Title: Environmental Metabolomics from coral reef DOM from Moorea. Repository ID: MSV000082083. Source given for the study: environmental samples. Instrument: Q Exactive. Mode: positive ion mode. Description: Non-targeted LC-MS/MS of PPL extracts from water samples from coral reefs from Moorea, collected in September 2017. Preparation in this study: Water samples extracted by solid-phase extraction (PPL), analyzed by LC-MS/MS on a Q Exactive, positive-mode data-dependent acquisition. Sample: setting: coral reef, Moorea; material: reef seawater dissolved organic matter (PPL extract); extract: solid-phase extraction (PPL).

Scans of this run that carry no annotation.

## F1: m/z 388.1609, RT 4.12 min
247.0959:272
261.1127:238
275.0916:362
289.1069:320
293.1026:441
307.1179:595
321.0973:321
325.1277:575
335.1128:635
335.1498:288
339.1080:297
353.1237:999
353.1602:235
371.1331:505

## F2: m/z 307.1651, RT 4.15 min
229.1346:96
261.1595:73
275.1039:31
275.1392:141
289.1546:730
307.1655:999

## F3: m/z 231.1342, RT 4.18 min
79.0545:84
88.0395:452
96.0809:999
114.0552:134
124.0759:193
139.0867:574
154.0866:68
156.1022:804
157.0610:124
171.1131:198
199.1080:354
231.1337:910

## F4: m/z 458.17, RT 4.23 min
169.0496:854
331.1175:485
345.0957:509
359.1113:558
359.1500:670
363.1053:531
377.1200:656
377.1656:628
395.1319:566
405.1080:665
405.1635:753
423.1179:999
423.1682:885
441.1319:568

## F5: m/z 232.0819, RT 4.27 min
137.0236:108
137.0599:66
169.0498:436
197.0448:999

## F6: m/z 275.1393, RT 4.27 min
122.0603:272
133.1014:86
136.0759:67
159.1171:106
161.0963:119
187.1118:94
188.1073:150
190.1228:87
202.1230:83
204.1388:208
230.1180:454
232.1339:151
243.1133:47
275.1393:999

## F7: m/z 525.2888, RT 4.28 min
95.0494:34
110.0606:43
121.0646:32
152.0703:40
173.0964:34
179.0700:40
199.0763:34
239.1073:33
447.3470:38
463.1771:32
479.1670:34
490.1653:38
507.1656:43
525.2961:999

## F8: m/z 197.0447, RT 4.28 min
81.0701:60
109.0650:59
123.0078:92
137.0236:224
137.0599:689
139.0391:59
141.0548:48
155.0341:61
169.0498:999
179.1065:41
197.0448:69

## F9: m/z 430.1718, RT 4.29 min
271.0966:342
289.1070:413
303.1223:315
317.1022:442
331.1174:380
335.1129:559
349.1286:724
363.1075:375
367.1395:545
377.1231:788
377.1618:291
381.1172:333
395.1319:999
413.1436:420

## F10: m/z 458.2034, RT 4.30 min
111.0443:454
127.0391:435
155.0706:443
317.1022:541
331.1175:478
363.1050:455
377.1203:662
391.0957:457
395.1321:536
405.1091:527
405.1637:506
409.1080:475
423.1198:999
423.1700:533

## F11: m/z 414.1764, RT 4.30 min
273.1122:399
287.1280:347
301.1070:413
315.1225:389
319.1181:365
333.1336:666
347.1135:357
351.1446:454
361.1284:601
365.1241:307
379.1009:288
379.1395:999
397.1519:581
414.1764:320

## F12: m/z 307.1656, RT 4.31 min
145.1017:31
147.0918:152
173.0960:37
247.1065:33
247.1469:31
257.1295:44
261.1210:36
262.1440:46
275.1030:54
275.1392:202
289.1159:36
289.1545:324
290.1385:55
307.1655:999

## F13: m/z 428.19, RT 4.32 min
169.0499:472
315.1223:470
329.1388:552
333.0967:452
347.1126:582
347.1497:528
365.1229:689
375.1066:422
375.1446:859
379.0969:417
393.1171:999
393.1563:933
411.1197:631
411.1691:446

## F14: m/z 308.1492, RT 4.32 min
141.0548:46
230.1179:292
258.1124:59
262.1440:110
276.1228:137
290.1387:999
308.1493:692

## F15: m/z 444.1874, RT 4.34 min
117.0548:432
285.1124:370
303.1224:528
331.1181:598
345.1339:591
349.1285:574
359.1133:370
363.1447:658
377.1251:500
381.1126:426
391.1396:839
409.1088:380
409.1548:999
427.1682:398

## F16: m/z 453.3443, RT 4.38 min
96.0810:112
113.1073:75
114.0916:302
209.1651:376
226.1917:99
228.1601:96
320.1833:54
322.2492:355
403.1495:58
421.1617:85
435.1770:103
435.3336:745
436.1693:62
453.3436:999

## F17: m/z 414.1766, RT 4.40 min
273.1121:319
287.1278:264
301.1074:433
315.1227:333
319.1181:403
333.1336:610
337.1291:268
347.1133:343
351.1449:411
361.1287:543
365.1249:319
379.1392:999
397.1509:550
414.1731:366

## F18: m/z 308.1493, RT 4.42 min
230.1181:272
248.1280:42
258.1119:54
262.1437:110
276.0875:42
276.1233:223
290.1389:999
308.1494:979

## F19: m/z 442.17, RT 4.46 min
301.1072:406
315.1231:340
329.1019:441
343.1174:397
347.1134:399
361.1282:568
375.1051:319
379.1401:609
389.1180:471
389.1682:368
393.1161:343
407.1303:999
425.1417:555
442.1711:283

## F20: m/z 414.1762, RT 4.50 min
273.1124:364
287.1277:287
301.1072:397
315.1229:315
319.1179:424
333.1334:691
347.1131:377
351.1451:524
361.1285:650
365.1240:407
379.1394:999
379.1776:278
397.1498:696
414.1742:352

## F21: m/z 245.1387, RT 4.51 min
83.0494:260
85.0286:42
95.0857:69
101.0599:489
111.0442:999
123.0806:41
129.0548:579
141.0912:48
147.0654:155
169.0862:222
187.0968:333
213.0764:60
245.1391:800

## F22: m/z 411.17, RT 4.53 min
213.0914:454
227.1070:472
269.1178:524
287.1282:473
315.1238:585
329.1387:472
333.1341:463
347.1540:513
361.1349:503
375.1474:563
379.1503:720
393.1640:773
394.1545:609
411.1709:999

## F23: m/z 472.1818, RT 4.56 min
313.1067:499
331.1178:490
345.1340:370
359.1106:504
373.1266:404
377.1243:586
391.1388:704
405.1149:648
409.1500:378
419.1259:537
423.1261:370
437.1414:999
447.3467:338
455.1535:428

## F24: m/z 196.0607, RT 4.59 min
140.0344:518
154.0501:999
182.0451:362
196.0607:717

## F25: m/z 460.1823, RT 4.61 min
89.0599:730
133.0861:477
301.1071:497
319.1180:520
333.0972:488
347.1124:715
361.1287:516
365.1235:737
375.1067:416
379.1398:747
393.1158:608
407.1303:775
411.1275:559
425.1430:999

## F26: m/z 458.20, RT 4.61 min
317.1020:471
331.1180:451
345.1342:468
359.1500:456
363.1059:529
363.1454:449
373.1313:441
377.1193:513
377.1656:450
391.1462:502
395.1287:518
405.1601:857
423.1277:999
423.1686:675

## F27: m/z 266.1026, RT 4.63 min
109.1014:5
123.0803:7
188.0709:11
204.1020:10
206.0815:14
206.1173:7
234.0767:26
234.1122:14
234.1475:6
238.1442:12
248.0912:26
248.1295:11
266.1025:999

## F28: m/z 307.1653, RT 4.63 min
138.0915:102
150.0916:247
174.0916:143
202.0867:145
202.1102:244
202.1245:101
203.0935:82
219.1136:750
220.1208:172
258.1126:101
262.1440:186
275.1391:236
290.1381:176
307.1656:999

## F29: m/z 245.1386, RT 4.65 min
83.0494:250
95.0857:95
101.0599:451
111.0442:999
121.0652:72
123.0807:71
129.0548:548
147.0652:148
153.0549:100
167.0703:105
169.0862:243
187.0968:297
195.0652:80
245.1371:606

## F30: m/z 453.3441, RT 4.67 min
100.1122:234
111.0447:20
128.0708:30
139.0867:31
182.1543:72
209.1652:250
210.1492:236
226.1918:87
227.1761:20
228.1595:21
326.2805:51
336.2285:94
435.3337:340
453.3442:999

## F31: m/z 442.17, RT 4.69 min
301.1069:365
315.1229:390
329.1020:352
329.1388:371
347.1130:411
361.1279:569
375.1053:406
379.1382:542
389.1227:462
389.1610:415
393.1149:397
407.1285:999
407.1729:387
425.1400:576

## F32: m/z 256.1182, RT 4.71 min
136.0758:61
164.0708:113
192.0658:368
196.0970:220
224.0922:999
256.1162:61

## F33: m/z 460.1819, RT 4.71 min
259.0965:380
287.0917:387
301.1073:428
305.1020:481
319.1177:580
347.1130:752
361.1286:499
365.1233:705
379.1394:840
393.1160:605
397.1520:623
407.1297:808
411.1240:479
425.1408:999

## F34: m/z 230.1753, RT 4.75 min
112.1121:289
130.1227:329
174.1126:999
230.1752:358

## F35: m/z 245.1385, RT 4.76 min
83.0494:212
95.0857:69
101.0598:523
111.0442:999
123.0805:51
129.0547:603
141.0911:44
147.0653:178
169.0860:213
185.0989:47
187.0967:343
213.0947:83
227.1285:46
245.1389:675

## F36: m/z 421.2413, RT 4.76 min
227.1070:75
297.1127:76
315.1254:86
329.1430:77
343.1219:109
357.1351:100
361.1309:105
375.1440:94
389.1246:143
389.1758:136
403.1385:194
403.1867:87
404.1778:86
421.2402:999

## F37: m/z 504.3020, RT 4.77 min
87.0443:59
89.0599:460
99.0806:43
117.0548:999
133.0860:352
161.0812:107
177.1125:88

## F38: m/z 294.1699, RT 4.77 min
99.0441:999
235.0964:56
262.1445:47
294.1703:430

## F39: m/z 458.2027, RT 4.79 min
89.0598:548
115.0754:751
299.1273:572
327.1227:570
345.1339:803
359.1496:551
363.1073:698
377.1223:697
377.1612:629
391.1433:640
395.1283:577
405.1592:999
423.1247:631
423.1748:998

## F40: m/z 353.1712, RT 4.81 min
117.0547:205
127.0754:113
221.1302:142
229.1222:122
233.1283:172
235.1452:142
275.1394:923
277.1546:133
293.1493:334
307.1652:739
321.1438:214
335.1531:152
336.1458:116
353.1703:999

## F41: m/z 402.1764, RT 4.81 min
219.1020:316
247.0969:398
261.1124:367
289.1068:518
303.1227:404
307.1173:578
321.1332:606
325.1283:313
335.1125:445
339.1442:496
349.1281:607
353.1236:441
367.1390:999
385.1506:358

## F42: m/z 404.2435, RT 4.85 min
277.1068:53
291.1223:64
305.1380:45
309.0963:62
309.1328:51
319.1176:54
323.1122:62
323.1489:53
337.1286:60
351.1446:70
369.1171:63
369.1547:82
386.2342:190
404.2437:999

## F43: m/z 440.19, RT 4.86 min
299.1275:449
327.1228:381
341.1385:403
345.1341:466
359.1121:300
359.1497:536
377.1190:314
377.1629:367
387.1447:538
391.1455:297
405.1158:375
405.1590:999
423.1716:717
440.1907:499

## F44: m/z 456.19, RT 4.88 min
315.1230:376
329.1384:287
343.1182:406
357.1334:366
361.1290:485
375.1443:528
379.1389:302
389.1232:409
393.1577:494
403.1352:619
407.1349:381
421.1478:999
439.1597:455
456.1888:487

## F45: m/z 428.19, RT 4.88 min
287.1279:423
315.1226:548
329.1385:402
333.1338:430
347.1125:337
347.1495:611
361.1287:443
365.1232:326
365.1605:367
375.1442:628
379.1407:363
393.1165:462
393.1550:999
411.1726:559

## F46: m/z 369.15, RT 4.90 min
185.0961:599
213.0913:568
217.1220:533
231.1018:800
245.1171:745
273.1127:721
287.1281:646
291.1241:695
305.1385:654
319.1202:595
333.1338:662
337.1364:714
351.1465:811
352.1423:999

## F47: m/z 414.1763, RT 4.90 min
273.1123:520
301.1068:408
315.1226:350
319.1176:533
333.1335:613
337.1288:324
347.1127:459
351.1444:630
361.1281:558
361.1656:348
365.1240:408
379.1392:999
379.1771:355
397.1479:737

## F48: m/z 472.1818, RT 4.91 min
299.0914:371
331.1180:442
345.1339:401
359.1126:681
359.1499:421
377.1231:679
391.1367:536
395.1327:367
405.1115:508
409.1469:491
419.1258:645
423.1214:421
437.1382:999
455.1500:421

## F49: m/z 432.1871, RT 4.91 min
231.1019:432
259.0965:520
273.1126:472
277.1071:447
291.1230:512
319.1177:819
333.1332:470
337.1283:710
347.1128:594
351.1446:685
365.1225:816
379.1389:844
383.1343:568
397.1517:999

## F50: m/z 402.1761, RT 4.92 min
247.0967:330
261.1118:320
275.1279:295
289.1071:545
303.1226:304
307.1174:590
321.1333:595
325.1285:401
335.1126:511
339.1442:483
349.1283:571
353.1236:428
367.1390:999
385.1491:400

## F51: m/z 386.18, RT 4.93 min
245.1173:353
273.1126:371
287.1279:341
291.1230:366
305.1385:543
319.1180:441
323.1127:285
323.1491:389
333.1334:676
337.1291:328
351.1072:263
351.1445:999
354.0742:288
369.1551:658

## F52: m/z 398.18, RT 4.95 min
169.0497:999
183.0656:230
211.0601:132
257.1176:139
271.0789:166
303.1228:170
317.1387:237
331.1140:130
335.1495:219
345.1336:235
349.1307:137
363.1444:449
381.1556:417
398.1818:138

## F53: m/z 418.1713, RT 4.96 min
231.1017:463
245.0811:425
263.0918:455
277.1071:594
291.1222:427
305.1016:796
323.1126:999
337.1277:756
351.1073:757
355.1388:557
365.1232:501
365.1602:422
369.1153:546
383.1310:990

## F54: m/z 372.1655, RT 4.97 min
101.0599:357
117.0547:677
231.1023:341
259.0966:322
277.1070:457
291.1227:494
305.1017:339
309.1326:594
319.1172:432
319.1543:353
323.1125:388
337.1279:999
337.1649:394
355.1390:675

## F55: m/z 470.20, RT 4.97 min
311.1274:381
315.1230:342
329.1390:379
339.1228:389
357.1340:421
371.1490:429
375.1476:420
385.1308:357
389.1632:599
403.1423:417
407.1801:304
417.1570:594
435.1721:999
453.1866:427

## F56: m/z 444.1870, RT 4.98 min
285.1123:404
289.1078:389
303.1228:489
313.1067:392
331.1178:748
345.1334:523
349.1286:822
363.1443:681
377.1234:692
381.1587:398
391.1362:639
395.1347:623
409.1503:999
427.1593:447

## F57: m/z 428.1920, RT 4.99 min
287.1280:436
301.1070:364
315.1227:579
329.1388:445
333.1333:580
347.1495:512
361.1292:424
365.1602:443
375.1443:694
379.1416:465
393.1163:423
393.1548:999
411.1727:605
428.1945:522

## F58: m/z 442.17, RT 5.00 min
301.1072:422
315.1227:441
329.1017:451
329.1386:460
347.1131:583
361.1281:660
375.1027:464
379.1373:498
389.1223:512
389.1607:548
393.1142:483
407.1331:999
407.1721:664
425.1372:640

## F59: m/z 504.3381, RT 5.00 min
81.0701:111
87.0442:156
89.0598:999
99.0805:412
107.0704:62
133.0860:524
143.1068:72
177.1123:201
187.1330:187
283.1750:139
487.3116:346

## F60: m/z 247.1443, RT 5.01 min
159.1169:58
174.0914:123
174.1278:117
176.1070:65
187.1106:50
188.1071:47
202.1227:999
212.1071:95
215.1182:50
230.1178:331
247.1450:849

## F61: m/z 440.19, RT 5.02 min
299.1278:307
327.1228:327
341.1391:320
345.1344:466
359.1494:537
366.1555:751
373.1302:307
377.1641:445
387.1438:490
391.1445:295
405.1572:999
408.1710:525
422.1837:272
423.1713:647

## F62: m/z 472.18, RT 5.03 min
313.1068:554
331.1176:613
359.1118:669
359.1502:563
373.1276:488
377.1209:929
387.1025:478
391.1377:804
405.1142:695
409.1472:682
419.1223:708
419.1817:704
423.1228:684
437.1359:999

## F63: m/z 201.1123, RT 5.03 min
83.0493:228
97.0649:130
111.0441:999
115.0754:490
129.0547:563
143.0704:180
161.0809:118
169.0860:49
201.1122:451

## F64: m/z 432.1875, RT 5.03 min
259.0963:431
273.1124:519
277.1072:489
291.1231:670
305.1018:470
319.1178:787
333.1334:467
337.1284:785
347.1127:496
351.1444:788
365.1235:909
379.1368:693
383.1348:643
397.1509:999

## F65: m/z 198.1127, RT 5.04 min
124.0759:999
138.0914:256
166.0864:142
180.1376:54
198.1126:387

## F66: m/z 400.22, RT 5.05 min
117.0547:999
259.0968:283
287.1278:361
305.1018:335
305.1382:317
319.1176:332
319.1541:456
337.1279:487
347.1495:587
351.1078:308
365.1227:539
365.1602:644
383.1338:420
383.1711:298

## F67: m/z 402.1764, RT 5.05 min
247.0965:381
261.1122:387
289.1069:533
303.1224:373
307.1171:599
321.1330:637
325.1277:392
335.1122:554
339.1440:669
349.1277:624
349.1653:343
353.1235:521
367.1388:999
385.1489:472

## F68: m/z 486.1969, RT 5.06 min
313.1066:457
327.1223:553
345.1338:593
355.1179:481
359.1126:459
373.1288:764
387.1455:565
391.1409:799
401.1207:571
405.1569:781
419.1344:753
433.1458:809
437.1470:492
451.1605:999

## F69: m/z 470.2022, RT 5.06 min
311.1279:400
315.1234:351
329.1382:414
343.1176:340
357.1332:601
371.1493:533
375.1021:334
375.1473:566
389.1632:527
403.1433:424
417.1563:683
421.1569:396
435.1710:999
453.1883:380

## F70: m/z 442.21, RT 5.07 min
301.1069:502
329.1382:514
347.1121:635
347.1500:448
361.1282:575
361.1654:451
375.1046:468
379.1365:655
389.1214:493
389.1603:761
393.1125:512
407.1329:999
407.1717:913
425.1355:672

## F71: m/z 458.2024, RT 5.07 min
299.1278:547
317.1389:544
327.1233:518
345.1335:854
359.1506:507
363.1068:684
363.1447:674
377.1632:792
391.1414:782
395.1280:531
405.1567:829
409.1585:561
423.1245:610
423.1731:999

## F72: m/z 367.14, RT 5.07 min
215.1066:436
229.1218:341
243.1017:335
243.1380:312
261.1129:311
289.1077:375
303.1245:410
321.1340:356
331.1552:325
335.1176:414
335.1602:423
349.1303:407
349.1688:417
367.1396:999

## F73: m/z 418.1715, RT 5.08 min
263.0924:457
277.1068:532
291.1228:488
305.1017:730
305.1381:462
323.1121:999
337.1285:867
351.1075:613
351.1445:443
355.1388:620
365.1223:563
365.1603:517
369.1132:480
383.1301:985

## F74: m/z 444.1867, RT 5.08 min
271.0965:374
285.1124:383
289.1075:420
303.1224:511
331.1176:719
349.1285:693
359.1126:385
363.1445:646
377.1234:630
381.1565:490
391.1362:698
395.1328:529
409.1479:999
427.1618:445

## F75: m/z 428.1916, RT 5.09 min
269.1173:342
273.1124:302
287.1280:403
315.1228:517
329.1384:341
333.1337:460
347.1494:540
361.1286:428
365.1616:432
375.1441:609
379.1414:385
393.1159:293
393.1545:999
411.1712:544

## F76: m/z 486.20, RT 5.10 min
285.1119:405
313.1068:453
327.1231:497
345.1340:513
355.1175:391
359.1124:400
373.1288:650
391.1410:572
405.1570:576
409.1505:392
419.1340:668
433.1442:683
437.1451:555
451.1587:999

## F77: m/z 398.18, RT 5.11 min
257.1174:253
271.1331:263
285.1122:320
299.1275:237
303.1226:359
317.1385:573
331.1180:258
335.1492:400
345.1336:490
349.1295:327
363.1442:999
363.1820:242
381.1550:821
398.1824:261

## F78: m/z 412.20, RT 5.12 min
271.1319:353
299.1277:400
313.1436:423
317.1391:437
331.1545:627
349.1282:452
349.1657:360
359.1499:656
377.1224:718
377.1608:999
380.1310:357
395.1335:506
395.1714:705
412.2031:505

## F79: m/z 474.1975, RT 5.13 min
89.0597:595
301.1071:584
315.1225:602
319.1179:520
329.1019:624
333.1334:514
343.1176:580
361.1285:786
379.1403:810
393.1583:697
407.1351:827
421.1460:786
425.1462:564
439.1620:999

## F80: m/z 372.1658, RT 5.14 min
231.1018:301
249.1120:312
259.0965:381
277.1070:578
291.1222:538
295.1174:289
305.1019:432
309.1328:617
319.1172:461
319.1540:387
323.1122:440
337.1279:999
337.1647:443
355.1388:606

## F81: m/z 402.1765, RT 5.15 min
247.0968:55
261.1124:63
289.1073:85
307.1176:95
321.1333:70
325.1284:54
335.1129:85
339.1441:79
340.0371:294
349.1281:80
353.1238:69
367.1390:143
385.0589:999
385.1487:58

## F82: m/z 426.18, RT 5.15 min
313.1067:370
331.1182:511
345.1334:588
345.1706:310
349.1302:374
359.1105:361
363.1442:570
373.1274:355
373.1653:442
377.1216:346
391.1387:999
391.1774:518
394.1500:323
409.1479:861

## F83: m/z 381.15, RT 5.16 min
215.1069:776
229.1223:666
243.1021:592
257.1176:826
285.1127:725
303.1240:789
317.1398:576
321.1373:558
331.1210:626
335.1518:518
345.1346:522
349.1371:999
363.1445:951
364.1526:695

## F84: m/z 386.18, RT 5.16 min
231.1016:237
245.1172:273
273.1134:351
287.1291:236
291.1239:422
301.1083:218
305.1392:460
309.1350:236
319.1195:336
323.1504:423
333.1345:518
337.1300:346
351.1458:999
369.1552:582

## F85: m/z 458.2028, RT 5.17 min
285.1124:483
299.1273:561
303.1225:556
317.1385:544
331.1176:499
345.1338:775
359.1492:487
363.1446:793
377.1224:475
377.1599:610
391.1420:719
405.1558:764
409.1563:496
423.1727:999

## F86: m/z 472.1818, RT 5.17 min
345.1338:560
359.1122:728
359.1506:529
373.1680:523
377.1211:982
391.1374:697
405.1104:704
409.1463:571
419.1218:656
419.1811:582
423.1212:619
437.1333:999
437.1857:651
455.1503:631

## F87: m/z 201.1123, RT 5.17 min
83.0493:218
97.0649:127
111.0441:999
115.0754:459
129.0547:521
143.0704:170
161.0810:109
169.0861:47
201.1120:427

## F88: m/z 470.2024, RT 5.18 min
311.1277:392
329.1381:335
339.1227:324
357.1335:619
375.1448:593
385.1281:431
389.1629:475
403.1412:448
407.1771:392
417.1523:540
421.1563:453
435.1689:999
453.1858:414
470.2032:334

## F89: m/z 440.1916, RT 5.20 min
239.1071:214
285.1125:208
299.1281:258
317.1395:211
327.1232:297
341.1391:232
345.1342:389
359.1496:396
373.1290:275
377.1628:309
387.1443:423
391.1420:275
405.1565:999
423.1689:537

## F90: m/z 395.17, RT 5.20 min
173.0966:557
201.0913:634
215.1067:580
229.1225:655
253.1231:639
257.1175:660
271.1329:689
299.1281:834
317.1406:711
331.1543:739
345.1367:681
359.1500:669
363.1534:962
377.1649:999

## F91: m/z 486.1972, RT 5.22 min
313.1063:488
331.1180:496
345.1337:573
359.1126:411
373.1281:718
387.1437:449
391.1394:668
401.1180:467
405.1573:514
419.1327:687
423.1689:531
433.1437:582
437.1464:606
451.1603:999
